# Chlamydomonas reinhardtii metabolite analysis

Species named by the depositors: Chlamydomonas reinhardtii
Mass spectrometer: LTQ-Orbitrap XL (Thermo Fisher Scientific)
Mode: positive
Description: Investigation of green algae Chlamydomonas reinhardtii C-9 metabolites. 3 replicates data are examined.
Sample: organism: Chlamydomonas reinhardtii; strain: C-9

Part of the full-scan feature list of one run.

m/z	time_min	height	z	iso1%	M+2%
1204.915	39.47	3.4e4	-	-	-
885.937	39.47	3.3e4	-	-	-
609.331	39.47	3.3e4	-	-	-
1128.693	39.47	3.3e4	-	-	-
1331.547	39.47	3.2e4	-	-	-
939.875	39.47	3.0e4	-	-	-
352.123	39.47	3.0e4	-	-	-
308.012	39.47	3.0e4	-	-	-
810.879	39.51	1.4e5	-	-	-
310.006	39.51	9.7e4	-	-	-
1123.717	39.51	6.7e4	-	-	-
307.994	39.51	6.4e4	-	-	-
235.184	39.51	4.0e4	-	-	-
609.323	39.51	3.5e4	-	-	-
1911.604	39.58	4.0e4	-	-	-
1121.173	39.58	3.8e4	-	-	-
1105.709	39.58	3.3e4	-	-	-
466.545	39.62	7.9e4	-	-	-
810.845	39.62	7.5e4	-	-	-
810.987	39.62	5.5e4	-	-	-
851.886	39.62	3.0e4	-	-	-
377.041	39.73	1.6e5	-	-	-
308.997	39.73	3.7e4	-	-	-
1283.644	39.73	3.2e4	-	-	-
820.902	39.73	3.2e4	-	-	-
811.954	39.73	3.0e4	-	-	-
1120.869	39.73	2.9e4	-	-	-
312.004	39.76	6.0e4	-	-	-
1291.305	39.76	3.9e4	-	-	-
815.906	39.76	3.2e4	-	-	-
549.277	39.76	3.0e4	-	-	-
811.458	39.87	6.3e4	-	-	-
996.957	39.87	3.5e4	-	-	-
810.526	39.87	3.3e4	2	92	-
864.865	39.87	3.2e4	-	-	-
549.604	39.87	2.9e4	-	-	-
1123.619	39.91	3.6e4	-	-	-
802.902	39.99	6.0e4	-	-	-
494.908	39.99	4.4e4	-	-	-
863.864	39.99	3.9e4	-	-	-
327.179	39.99	3.3e4	-	-	-
811.348	39.99	2.9e4	-	-	-
878.441	40.03	5.0e4	-	-	-
571.830	40.03	4.9e4	-	-	-
920.158	40.03	4.7e4	-	-	-
1226.582	40.03	4.0e4	-	-	-
810.322	40.03	3.7e4	-	-	-
870.388	40.03	3.6e4	-	-	-
565.910	40.03	3.3e4	-	-	-
198.782	40.03	3.1e4	-	-	-
810.485	40.06	6.7e4	-	-	-
819.915	40.06	4.8e4	-	-	-
867.436	40.06	3.9e4	-	-	-
310.995	40.06	3.2e4	-	-	-
889.363	40.06	3.1e4	2	106	-
1913.106	40.06	3.1e4	-	-	-
420.690	40.10	3.5e4	-	-	-
349.190	40.10	3.2e4	-	-	-
609.330	40.10	3.1e4	-	-	-
817.422	40.10	2.9e4	-	-	-
1665.399	40.14	3.2e4	-	-	-
307.992	40.18	6.7e4	-	-	-
309.989	40.18	6.5e4	-	-	-
1123.618	40.18	5.2e4	-	-	-
886.385	40.18	4.5e4	-	-	-
811.880	40.18	3.4e4	-	-	-
810.518	40.22	4.3e4	2	88	-
810.820	40.22	3.3e4	-	-	-
529.261	40.22	3.1e4	-	-	-
782.406	40.22	3.0e4	-	-	-
880.953	40.26	3.3e4	-	-	-
609.322	40.30	3.8e4	-	-	-
1136.533	40.30	3.6e4	-	-	-
810.301	40.37	3.4e4	-	-	-
810.531	40.37	3.1e4	-	-	-
563.837	40.45	4.2e4	-	-	-
889.895	40.45	3.3e4	-	-	-
810.942	40.49	1.7e5	1	19	-
1913.111	40.49	3.6e4	-	-	-
892.372	40.49	3.2e4	-	-	-
609.262	40.56	9.4e4	-	-	-
307.993	40.56	6.5e4	-	-	-
309.990	40.56	5.9e4	-	-	-
1123.738	40.56	3.8e4	-	-	-
457.213	40.56	3.3e4	-	-	-
610.307	40.56	3.0e4	-	-	-
810.378	40.59	1.7e5	2	83	-
811.366	40.59	4.4e4	-	-	-
1124.619	40.59	3.4e4	-	-	-
1088.881	40.59	3.3e4	-	-	-
1354.253	40.59	3.2e4	-	-	-
1137.694	40.59	3.2e4	-	-	-
940.373	40.59	3.1e4	2	63	-
680.320	40.59	3.1e4	-	-	-
810.466	40.71	7.4e4	2	83	-
811.343	40.71	3.5e4	-	-	-
609.328	40.71	3.4e4	-	-	-
939.373	40.71	3.3e4	-	-	-
310.006	40.75	8.2e4	-	-	-
811.391	40.75	8.0e4	2	51	-
